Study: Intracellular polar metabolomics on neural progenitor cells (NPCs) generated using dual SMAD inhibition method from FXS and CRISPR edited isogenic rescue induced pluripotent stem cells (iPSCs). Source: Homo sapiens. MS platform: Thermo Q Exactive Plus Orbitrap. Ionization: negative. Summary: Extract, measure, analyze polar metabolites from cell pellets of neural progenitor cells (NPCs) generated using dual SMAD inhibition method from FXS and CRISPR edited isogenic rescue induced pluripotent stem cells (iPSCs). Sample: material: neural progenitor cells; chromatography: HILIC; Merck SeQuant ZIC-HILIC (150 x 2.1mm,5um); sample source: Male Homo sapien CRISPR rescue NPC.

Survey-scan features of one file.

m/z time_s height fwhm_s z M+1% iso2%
153.066 89 8.1e4 30 - - -
160.070 89 7.8e4 7 - - -
126.030 89 7.4e4 9 - - -
176.093 89 7.0e4 6 - - -
149.082 90 9.0e4 42 - - -
127.003 92 8.1e4 36 - - -
139.974 94 1.1e5 19 - - -
157.086 94 7.7e4 30 - - -
116.958 94 7.7e4 10 - - -
164.065 96 7.2e4 13 - - -
138.055 97 6.8e4 17 - - -
174.961 99 7.5e4 13 - - -
137.023 100 9.0e4 35 - - -
158.054 102 7.9e4 12 - - -
82.945 102 7.4e4 35 - - -
164.034 103 7.5e4 19 - - -
84.044 103 6.9e4 13 - - -
499.150 105 1.3e5 6 1 26 -
773.535 106 5.8e5 9 1 54 22
747.520 106 3.9e5 9 - - -
797.535 106 3.3e5 7 1 41 -
771.519 106 2.8e5 7 1 43 -
795.519 106 2.3e5 9 1 45 -
799.550 106 2.1e5 9 1 40 -
745.504 106 1.6e5 7 - - -
821.534 106 1.1e5 6 - - -
179.034 106 7.7e4 7 - - -
840.576 107 2.5e5 9 - - -
139.039 107 8.1e4 48 - - -
489.278 108 8.4e4 11 - - -
451.452 108 7.8e4 9 1 37 -
507.369 108 7.0e4 10 - - -
887.565 109 7.5e5 10 1 47 19
473.283 109 7.0e5 7 1 32 6
810.530 109 7.0e5 9 1 39 -
883.536 109 6.4e5 10 1 52 -
838.561 109 5.9e5 9 1 47 -
812.546 109 5.4e5 9 1 51 -
758.499 109 2.5e5 9 1 59 -
808.514 109 2.5e5 7 - - -
